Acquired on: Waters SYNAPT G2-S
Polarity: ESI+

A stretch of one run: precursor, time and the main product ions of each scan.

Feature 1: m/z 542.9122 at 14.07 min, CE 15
76.0904 32
132.0089 48
136.8342 100
216.9257 77
252.1265 38
269.2238 40
366.0989 36
366.2067 51
394.0181 33
463.8126 42
467.9603 37
481.1757 53
505.1002 32
532.4378 35

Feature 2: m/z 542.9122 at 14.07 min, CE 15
147.0821 56
173.0945 50
187.1409 46
317.0850 64
330.1317 66
355.9207 40
392.1213 40
402.0923 42
428.1156 100
481.1848 44
495.1850 60
528.1898 67
529.8840 91
536.7723 40

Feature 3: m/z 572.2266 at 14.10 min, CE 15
159.9145 8
250.0955 8
253.1166 10
389.1618 9
435.1809 8
462.1850 10
486.6972 12
489.9234 10
490.4245 16
501.4033 8
512.8450 11
513.6545 8
524.1917 13
572.2223 100

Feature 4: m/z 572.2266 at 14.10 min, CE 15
218.1475 12
227.8017 7
297.1088 9
327.1256 7
378.1402 8
410.3062 9
435.1767 9
439.1730 7
465.1818 8
531.1959 11
536.2092 10
543.8893 18
557.2172 7
572.2200 100

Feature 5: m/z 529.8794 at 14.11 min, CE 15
150.9313 72
169.9752 85
182.0799 100
188.0783 74
197.0934 88
215.1011 65
263.2959 74
282.1543 97
343.1216 80
363.2749 66
422.1758 77
445.6960 88
479.2416 80
508.0619 68

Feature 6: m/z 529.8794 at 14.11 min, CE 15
192.0648 52
315.1276 100
329.9182 47
344.7971 63
361.1350 47
370.1265 46
378.1516 76
390.6726 59
440.0567 46
459.4277 71
459.8544 71
464.5074 80
479.8601 69
492.0114 63

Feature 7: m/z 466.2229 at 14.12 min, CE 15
133.0689 29
156.9351 100
223.9627 77
233.0659 38
253.1151 51
262.0843 28
302.8836 31
356.1504 33
365.4217 46
379.2125 35
399.2216 28
402.1117 30
443.7395 28
463.3811 27

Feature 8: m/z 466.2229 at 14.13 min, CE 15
182.9576 68
203.9474 88
204.9119 67
208.0864 69
226.1108 76
250.1232 100
277.7993 95
341.1015 52
368.1425 59
382.8148 73
388.8163 87
404.0569 54
413.2715 58
424.1299 55

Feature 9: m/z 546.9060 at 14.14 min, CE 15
69.0091 55
98.0015 100
148.1530 60
249.0845 56
258.8962 73
274.1390 63
371.0020 58
404.3232 58
461.4166 78
478.5115 67
515.5063 82
534.1700 64
536.1389 58
541.9365 63

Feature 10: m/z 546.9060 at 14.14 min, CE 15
161.0596 38
172.1118 36
242.1122 32
269.1234 41
278.0985 32
288.1168 61
305.1447 44
357.0315 36
378.1579 100
400.1339 45
470.7258 37
483.5149 50
497.7986 30
498.1719 45

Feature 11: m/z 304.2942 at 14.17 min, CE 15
77.0393 2
91.0524 48
95.0857 2
105.0685 2
109.0671 2
122.9520 3
159.0946 2
183.0419 2
196.0379 2
212.2327 66
213.2390 7
254.2724 2
265.9810 2
304.2936 100

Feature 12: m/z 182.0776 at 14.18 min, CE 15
108.0797 100
128.0598 53
139.0055 56
151.9225 32
157.1118 32
168.0444 39
168.0641 61

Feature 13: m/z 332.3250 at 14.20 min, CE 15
91.0531 27
92.0567 4
99.0197 1
105.0685 1
113.0188 1
178.8837 1
193.8130 1
240.2639 55
241.2672 15
257.0781 1
285.1721 1
293.1838 1
308.9058 1
332.3245 100

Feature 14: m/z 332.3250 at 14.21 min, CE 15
58.0655 2
91.0523 27
92.0556 2
115.0544 2
146.0968 1
200.1162 1
224.8861 1
239.1430 1
240.2642 52
241.2652 7
242.2675 1
242.2749 2
285.6938 1
332.3249 100

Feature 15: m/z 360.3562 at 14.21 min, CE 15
91.0529 17
133.0847 5
135.0757 4
208.0866 7
215.1039 8
224.1224 4
226.1084 4
268.2952 56
269.2985 10
305.1221 4
343.1270 5
345.0865 5
353.0195 3
360.3559 100

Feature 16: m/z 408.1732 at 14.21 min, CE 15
93.0683 17
110.9560 16
135.0780 58
162.0904 15
163.0734 14
163.0769 27
180.0981 94
190.0832 21
207.0394 12
208.0936 100
225.1204 16
236.0874 14
240.9768 16
253.1128 34

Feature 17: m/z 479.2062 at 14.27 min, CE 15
159.0546 45
164.8478 23
189.0868 100
204.1610 23
217.0800 33
219.1137 30
234.1045 37
251.1314 31
262.1039 28
307.1226 72
397.1306 29
427.1457 47
444.1749 41
446.1689 23

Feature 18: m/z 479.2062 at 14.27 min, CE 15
161.0959 52
162.0998 55
189.0910 72
206.1104 78
234.1048 61
261.1205 67
262.1010 67
280.1323 48
296.0911 65
307.1189 65
361.2305 52
386.0836 100
427.1404 50
447.6710 84

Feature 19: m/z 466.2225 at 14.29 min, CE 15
57.0229 59
73.0155 87
90.0618 48
98.0829 49
128.0468 55
152.1048 48
253.1169 55
255.2031 48
286.3026 58
303.0938 68
306.1050 62
331.1056 52
335.9270 60
365.7394 100

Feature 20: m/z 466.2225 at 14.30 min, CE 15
120.0785 44
183.0813 49
225.1234 60
253.1083 98
254.1286 50
268.2634 89
361.3800 41
361.7069 100
368.3980 59
381.1647 80
387.1681 53
416.1201 43
433.1853 72
457.6832 51

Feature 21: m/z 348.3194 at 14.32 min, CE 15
58.0126 52
79.1053 34
91.0539 37
150.1621 33
168.0998 42
199.9524 41
232.7812 35
267.1667 48
277.1202 34
277.7172 38
292.0742 36
296.9033 44
306.0003 37
348.3195 100

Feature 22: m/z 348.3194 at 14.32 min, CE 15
58.9120 34
91.0556 21
95.0877 28
121.0832 26
125.0326 30
182.9233 34
185.0251 18
191.8599 25
220.1649 21
231.1606 18
257.8000 21
287.0684 16
328.1529 21
348.3174 100

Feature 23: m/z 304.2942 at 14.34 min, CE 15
81.0226 5
91.0528 44
92.0559 6
137.0693 3
142.0843 4
186.0814 3
212.2304 26
212.2344 57
213.2337 7
213.2392 5
240.9409 5
245.9556 4
268.8402 4
304.2930 100

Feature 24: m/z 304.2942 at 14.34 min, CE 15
91.0526 31
92.0561 4
103.8716 3
212.2330 56
213.2303 4
213.2364 16
241.0672 5
259.0483 3
259.1283 3
262.1067 3
271.2817 4
285.9284 2
290.1557 3
304.2943 100

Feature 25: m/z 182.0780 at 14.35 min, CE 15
73.9597 33
118.1312 48
125.0966 71
126.0899 62
152.0588 54
154.0830 100

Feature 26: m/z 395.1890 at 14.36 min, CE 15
65.9246 98
83.0595 77
143.0832 50
175.0715 50
175.0959 50
194.8829 77
198.1115 68
198.1687 59
268.2425 51
284.1321 67
349.8258 52
364.4407 59
368.1627 100
389.2799 61

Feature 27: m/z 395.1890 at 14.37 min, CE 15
132.0648 51
147.0760 47
162.1250 49
182.0819 56
184.7764 91
198.0867 42
198.9104 53
265.2133 50
292.9464 64
296.2876 80
310.9461 41
337.8069 44
354.7835 100
361.1310 66

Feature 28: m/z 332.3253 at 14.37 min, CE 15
64.9086 1
77.9051 1
85.9562 1
91.0531 25
92.0548 1
141.0372 1
161.0928 1
180.0519 1
234.0746 2
240.2634 42
241.2671 10
294.3019 1
300.0806 1
332.3249 100

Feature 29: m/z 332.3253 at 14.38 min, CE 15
58.0646 1
91.0525 20
92.0559 3
152.0139 1
159.8972 1
232.1241 1
240.2640 49
241.2660 15
242.2708 1
254.0804 1
267.8468 1
291.1221 1
309.9574 1
332.3254 100

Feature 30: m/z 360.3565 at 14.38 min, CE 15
91.0508 6
91.0545 6
121.0628 5
135.0779 5
147.0273 4
177.0168 3
212.0341 3
241.0494 3
268.2963 46
269.2947 8
270.3020 4
283.1005 3
342.0891 5
360.3559 100

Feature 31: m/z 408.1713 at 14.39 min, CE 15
77.9306 11
135.0782 16
162.0909 10
163.0715 20
180.0962 100
190.0829 14
208.0929 41
208.1014 11
253.1115 16
294.7505 12
310.1125 11
311.0391 11
314.1205 12
375.9284 11

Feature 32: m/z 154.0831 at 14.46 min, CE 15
56.9448 80
71.9739 57
90.0585 64
93.0313 92
95.0498 100
95.8977 41
98.0608 50
104.1317 54
109.8606 38
112.0753 87
112.1329 48
117.9769 55
130.0182 39
150.8305 39

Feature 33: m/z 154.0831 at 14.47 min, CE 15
62.1055 38
66.2627 30
76.3958 86
89.0347 100
97.0392 27
99.1817 22
100.5043 20
118.1527 40
121.3793 30

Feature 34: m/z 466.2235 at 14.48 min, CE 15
139.1616 59
147.1099 50
174.8724 50
192.8188 72
211.8072 97
224.8731 84
227.1093 49
253.1158 51
261.1090 50
311.8660 46
323.0145 100
366.8811 73
433.7065 46
453.3733 47

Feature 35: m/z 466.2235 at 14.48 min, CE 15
95.0839 25
156.9608 27
190.0769 39
204.9680 100
208.0942 28
240.0002 30
266.1031 31
285.0843 51
310.1010 30
357.1835 26
378.3063 37
380.2238 26
425.1629 44
431.3082 44

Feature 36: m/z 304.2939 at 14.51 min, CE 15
91.0532 37
91.0565 8
92.0564 9
96.0817 5
98.0098 3
102.9232 2
145.0739 2
208.8041 3
212.2332 68
213.2356 4
241.8696 3
247.9404 3
262.1070 3
304.2921 100

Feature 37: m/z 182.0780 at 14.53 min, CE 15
95.0860 100
106.0656 92
112.8723 78
137.0566 62
154.0842 73

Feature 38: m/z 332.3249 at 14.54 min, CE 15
55.0542 1
61.9923 1
70.8943 1
84.0802 1
91.0531 22
92.0562 1
115.0541 1
158.8769 1
167.9158 1
182.0797 1
211.1541 1
240.2642 40
241.2655 11
332.3248 100

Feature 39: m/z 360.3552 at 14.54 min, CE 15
58.0622 6
91.0524 22
91.0566 3
92.0558 3
116.0453 3
124.0849 3
150.0893 4
235.9147 4
268.2953 72
269.2911 4
269.2998 11
297.9333 5
342.1263 4
360.3561 100

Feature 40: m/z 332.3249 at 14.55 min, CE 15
91.0530 28
91.1103 1
92.0557 5
123.0787 1
212.1637 1
217.8714 1
225.8190 1
240.2639 61
241.2679 8
242.2735 1
270.0778 1
314.9006 1
319.7539 2
332.3251 100

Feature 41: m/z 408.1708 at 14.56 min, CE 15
55.9311 52
94.0733 28
135.0786 82
136.0849 28
152.1022 25
159.8729 40
163.0741 33
180.0987 100
208.0920 49
209.0961 37
225.1191 62
323.9011 41
355.1251 27
356.0153 22

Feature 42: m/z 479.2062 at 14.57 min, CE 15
152.0663 23
189.0870 79
198.1449 24
217.0835 46
234.1078 57
262.1012 28
279.1269 50
307.1241 100
337.1353 20
391.1480 21
400.1680 22
430.1803 25
444.1760 24
474.5265 22

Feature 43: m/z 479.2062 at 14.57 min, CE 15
154.0869 27
161.0928 61
188.1053 34
189.0869 100
217.7569 79
234.1084 31
251.1366 34
254.0436 52
262.1034 43
270.9153 26
398.8260 29
402.1270 30
405.8287 40
461.1896 31

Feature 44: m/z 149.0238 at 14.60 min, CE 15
51.0398 32
60.0350 45
60.0684 42
68.0244 30
73.0189 70
83.9178 100
86.9863 55
93.9176 43
101.0591 27
103.9295 31
126.1631 22
127.8642 58
132.1480 49
138.8895 34

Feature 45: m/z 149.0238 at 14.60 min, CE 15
62.9303 35
110.9721 17
120.9967 100
144.0639 51

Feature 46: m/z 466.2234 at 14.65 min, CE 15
95.0854 72
121.0663 62
180.0958 66
212.0680 100
227.0437 100
242.1070 90
248.0981 69
263.1340 76
348.1973 57
385.1588 59
398.3275 80
415.1635 59
458.6972 73
464.4069 58

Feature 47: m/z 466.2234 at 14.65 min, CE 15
143.0530 52
154.0843 51
182.1126 59
249.0826 61
251.1132 77
253.1121 54
258.1454 70
268.0951 49
275.9427 52
293.2198 100
312.1322 51
342.8563 85
344.7203 49
437.4952 54

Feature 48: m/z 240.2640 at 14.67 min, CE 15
98.8731 34
114.0395 36
138.9464 40
166.0255 39
170.0875 49
173.0739 32
181.9817 54
191.8136 29
210.0185 44
213.7822 50
226.0536 33
231.7660 33
236.2582 29
240.2621 100

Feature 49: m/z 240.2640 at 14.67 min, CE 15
67.0818 59
93.9002 40
98.0513 47
122.0684 100
131.1010 47
186.0832 22
195.7734 57
197.2005 39
199.8477 56
207.0589 35
215.7602 23
224.9766 39
227.1053 24
240.2638 86

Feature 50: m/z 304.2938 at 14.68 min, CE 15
65.0036 2
65.0380 4
68.0457 3
71.0804 5
73.0830 3
83.8876 2
91.0524 38
92.0563 6
148.0557 3
154.0761 3
174.1229 3
212.2330 78
213.2351 9
304.2944 100

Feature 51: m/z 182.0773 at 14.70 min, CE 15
95.0050 65
113.0378 75
149.0226 100
154.0824 38
157.8206 67
173.1481 55

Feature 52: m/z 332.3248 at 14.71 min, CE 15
58.0641 1
91.0530 21
92.0560 1
126.0514 1
134.1770 1
148.0949 1
166.0750 1
184.0538 1
240.2632 70
241.2675 17
255.1874 1
288.7800 4
310.9746 2
332.3253 100

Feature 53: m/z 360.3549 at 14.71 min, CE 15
65.0373 2
91.0527 17
107.0836 3
134.0567 2
178.0866 5
183.0439 2
217.0930 2
247.0059 2
261.1262 2
268.2949 29
269.2924 3
269.3008 4
302.8871 5
360.3546 100

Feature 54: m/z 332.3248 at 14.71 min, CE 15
91.0529 26
92.0568 2
122.0592 1
145.0467 1
158.0707 1
163.8545 1
238.0420 1
240.2640 55
241.2682 14
291.7935 1
332.3247 100

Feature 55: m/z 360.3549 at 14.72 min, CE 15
91.0519 5
106.8824 3
121.1026 3
135.0832 4
149.0179 3
150.0887 4
220.0336 4
266.0648 3
268.2944 31
269.2953 3
342.9857 4
346.2968 3
356.2404 5
360.3566 100

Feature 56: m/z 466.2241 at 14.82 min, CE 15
141.1083 100
180.1010 64
191.1812 83
239.2086 55
277.8002 77
283.1352 53
305.8859 68
348.6555 85
349.1198 62
355.1867 58
364.1523 89
402.1545 56
419.3844 60
448.4339 67

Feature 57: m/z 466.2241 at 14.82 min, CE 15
135.0794 64
136.0620 46
208.0955 89
214.0819 47
222.1093 38
238.1078 53
242.9209 47
285.7749 53
300.1159 100
307.2306 41
413.7908 43
426.2457 46
444.4716 54
449.9141 64

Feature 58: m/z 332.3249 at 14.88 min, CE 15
57.9365 1
65.0379 1
91.0531 23
92.0562 1
93.0213 1
124.9229 1
142.1572 1
154.0869 1
169.8972 1
206.0189 1
240.2643 45
241.2684 8
275.1961 1
332.3246 100

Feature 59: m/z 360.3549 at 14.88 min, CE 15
78.9829 5
91.0532 13
91.1257 4
135.0730 4
173.0878 10
194.1109 5
214.1440 4
225.9668 4
268.2956 57
269.2986 19
311.2048 3
334.1725 5
344.1491 3
360.3560 100

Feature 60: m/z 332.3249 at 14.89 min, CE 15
58.0639 1
91.0530 25
92.0562 3
136.1109 1
180.1594 1
185.0228 1
240.2640 52
241.2655 12
241.7688 1
242.2703 1
271.8309 1
290.9955 1
329.8842 2
332.3252 100

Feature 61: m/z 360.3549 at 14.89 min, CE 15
72.0394 3
91.0540 26
93.0685 3
118.0596 2
136.0713 3
185.0215 2
231.0854 6
242.1082 2
268.2955 26
268.7535 2
268.8881 3
269.2982 8
303.7232 3
360.3568 100

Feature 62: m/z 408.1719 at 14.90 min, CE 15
117.0684 33
119.0844 32
121.0629 19
135.0759 20
135.0803 22
162.0873 35
180.0987 100
181.1035 68
207.1096 22
208.0921 78
253.1129 19
286.8904 19
337.6814 21
356.1142 28

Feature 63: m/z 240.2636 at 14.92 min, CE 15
53.9102 37
65.9331 30
70.9636 24
75.9170 18
101.9188 30
130.0653 18
157.8310 27
160.1190 18
163.0193 18
179.8824 23
199.2518 23
218.1496 35
225.0337 28
240.2630 100

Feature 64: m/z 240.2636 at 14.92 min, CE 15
63.0738 40
67.0514 18
109.0621 34
110.0711 24
113.0615 41
128.9909 57
134.0954 39
135.0526 25
156.9616 37
168.9542 34
177.0026 18
207.1116 24
221.1013 26
240.2625 100

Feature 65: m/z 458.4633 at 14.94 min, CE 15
65.0063 17
135.0772 12
147.1817 11
170.9122 13
201.8545 12
212.2342 48
355.3912 12
366.4039 83
367.4035 17
398.4571 13
399.9318 17
432.4106 21
441.9777 12
458.4618 100

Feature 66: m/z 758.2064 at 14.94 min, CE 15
147.0642 50
207.0281 24
221.0792 43
281.0425 92
281.0505 61
282.0467 31
341.0125 100
355.0638 72
429.0797 56
500.1685 33
503.1008 32
588.3935 28
698.4553 28
758.2136 34

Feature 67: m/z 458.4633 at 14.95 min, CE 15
121.0272 11
189.0878 9
212.2311 29
213.2340 7
251.1306 7
301.2198 7
307.1290 8
320.1964 10
350.1555 7
366.4046 46
367.4032 26
404.1533 11
408.1308 6
458.4651 100

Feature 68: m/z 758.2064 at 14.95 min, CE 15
207.0303 56
221.0819 51
281.0425 100
281.0478 65
282.0465 25
283.0427 27
341.0103 54
415.0284 23
429.0856 24
430.0810 24
651.5067 25
655.8556 26
665.4437 25
673.8598 72

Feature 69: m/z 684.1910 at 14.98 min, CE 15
147.0634 34
207.0297 43
266.9921 23
282.0520 21
341.0056 32
341.0140 100
342.0160 20
355.0615 45
376.6604 24
429.0737 23
429.0825 28
430.0746 37
432.0800 20
684.1854 26

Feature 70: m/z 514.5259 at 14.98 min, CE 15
138.9462 12
196.2051 11
240.2647 52
240.2728 12
252.9375 14
338.6804 13
384.1309 18
409.1380 13
414.0733 12
422.4623 23
422.4711 25
424.4720 20
500.2311 12
514.5240 100

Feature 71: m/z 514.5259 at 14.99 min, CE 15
91.0544 26
133.0147 14
240.2648 80
247.1250 14
259.1195 12
316.1135 19
359.1243 20
392.8222 13
406.6529 14
422.4641 55
422.4764 12
424.1637 26
481.1873 13
514.5270 100

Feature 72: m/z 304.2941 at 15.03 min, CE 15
58.0655 3
65.0372 2
78.0848 2
91.0531 41
92.0550 3
212.2302 19
212.2346 42
213.2377 2
236.1685 2
244.7856 3
255.2887 2
273.9509 2
289.7039 3
304.2934 100

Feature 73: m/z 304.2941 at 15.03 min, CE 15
58.0629 2
91.0525 35
92.0544 4
126.1269 2
180.1938 2
182.9138 2
194.9721 3
212.2338 58
212.8420 2
213.2342 3
213.2385 6
234.1162 4
248.7606 3
304.2939 100

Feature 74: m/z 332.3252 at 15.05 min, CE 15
91.0533 21
92.0573 2
105.9794 1
124.1398 1
127.9440 2
136.1112 1
154.0806 1
165.0643 1
240.2640 51
241.2674 10
242.2741 2
249.7573 1
271.0750 1
332.3254 100

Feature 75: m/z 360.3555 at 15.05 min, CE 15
91.0533 20
131.0161 2
178.0779 2
191.0664 2
192.0931 2
194.8004 3
248.0060 2
268.2945 40
269.2838 2
269.2993 10
284.2822 2
303.8591 2
326.9788 2
360.3553 100

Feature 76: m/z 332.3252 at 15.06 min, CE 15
91.0531 23
92.0570 2
92.0952 1
201.0853 1
240.2642 42
241.2682 9
242.2688 1
260.0525 1
332.3248 100

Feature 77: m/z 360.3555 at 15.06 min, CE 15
78.9858 3
83.0479 3
91.0539 24
92.0563 6
107.0854 3
135.0762 3
160.0746 4
198.0892 3
268.2884 8
268.2964 28
269.2900 4
269.2974 10
270.3041 3
360.3567 100

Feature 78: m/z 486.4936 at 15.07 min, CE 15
135.0785 22
157.0966 16
173.0924 18
221.0899 16
285.1202 23
306.1302 14
389.1583 18
394.4277 30
394.4360 91
395.4395 33
415.8342 27
446.7830 21
486.4865 100
486.4986 55

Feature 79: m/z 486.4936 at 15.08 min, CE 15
58.0638 7
179.0664 15
179.2170 10
212.2320 16
240.2596 19
260.1254 9
305.1455 12
325.0945 8
330.2709 9
378.1605 15
394.4325 39
395.4339 20
429.2846 8
486.4948 100

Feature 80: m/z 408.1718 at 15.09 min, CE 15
135.0804 45
136.0349 16
138.0984 16
163.0719 17
180.0984 100
181.1036 15
208.0947 86
225.1166 18
236.0885 42
238.2089 20
253.1130 21
253.1181 19
316.2943 23
323.0340 15

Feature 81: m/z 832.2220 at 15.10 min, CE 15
147.0617 13
207.0324 15
221.0801 38
266.9938 18
281.0453 60
283.0432 12
341.0094 24
355.0641 100
355.1042 10
356.0660 30
357.0558 11
415.0285 11
729.9282 10
832.2220 29

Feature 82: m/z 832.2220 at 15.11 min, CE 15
147.0625 18
207.0275 16
221.0816 42
222.0782 12
266.9914 22
281.0422 30
281.0514 21
355.0634 100
356.0605 18
357.0580 21
415.0343 11
808.6241 27
821.8901 13
832.2210 29

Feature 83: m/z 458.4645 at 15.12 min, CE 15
91.0567 10
154.0815 8
212.2361 18
217.0802 5
244.0947 5
260.9264 6
279.1283 7
295.9261 5
366.4034 42
367.4084 9
409.1262 6
426.6648 5
442.1488 6
458.4671 100

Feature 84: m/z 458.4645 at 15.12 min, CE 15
67.9692 8
175.0631 5
198.2158 8
210.9919 12
212.2332 24
218.2214 5
307.1234 6
320.1946 6
322.0859 8
331.0954 6
340.0855 6
366.4034 52
367.4058 22
458.4625 100

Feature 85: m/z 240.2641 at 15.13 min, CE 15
52.0328 41
92.9367 36
98.0676 100
115.9172 57
118.9902 45
130.0058 43
135.0800 38
154.0173 38
155.0271 39
164.0593 54
194.1100 78
232.1001 39
232.8050 41
240.2651 79

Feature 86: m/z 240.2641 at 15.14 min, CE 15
67.0245 8
68.0591 14
84.0430 13
103.8512 7
129.0699 22
138.9488 14
149.0526 8
154.0794 6
167.9585 10
200.0320 6
222.0410 11
224.0817 7
226.1509 8
240.2649 100

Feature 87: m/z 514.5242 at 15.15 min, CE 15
154.1387 4
188.0483 4
228.0673 4
240.2579 7
240.2640 14
241.2690 9
259.0755 5
331.0251 4
422.4640 37
423.3530 4
423.4677 23
466.1851 4
496.9532 4
514.5229 100

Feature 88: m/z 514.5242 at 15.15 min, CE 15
91.0515 3
212.2353 4
226.2488 6
240.2644 23
241.2719 4
268.3002 5
333.1432 3
420.1470 3
420.5121 4
422.1728 4
422.4667 53
423.4685 16
424.4715 3
514.5252 100

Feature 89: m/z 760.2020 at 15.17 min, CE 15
147.0607 25
148.0629 19
207.0307 27
221.0798 38
222.0829 24
281.0459 100
282.0460 47
283.0389 16
283.0456 22
341.0100 28
343.0126 18
356.0670 16
760.1913 17
760.2097 28

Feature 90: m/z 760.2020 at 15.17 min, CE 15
207.0293 31
221.0794 23
222.0820 20
281.0465 100
282.0467 24
282.0539 17
283.0440 63
341.0160 30
342.0163 23
343.0119 30
416.0288 19
431.0765 17
505.0881 17
760.2048 45

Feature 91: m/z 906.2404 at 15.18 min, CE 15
147.0619 28
207.0301 43
221.0817 81
223.0788 27
281.0458 71
341.0144 47
355.0613 100
356.0657 31
429.0787 86
430.0816 43
431.0742 29
853.3622 28
889.2633 21
906.2370 32
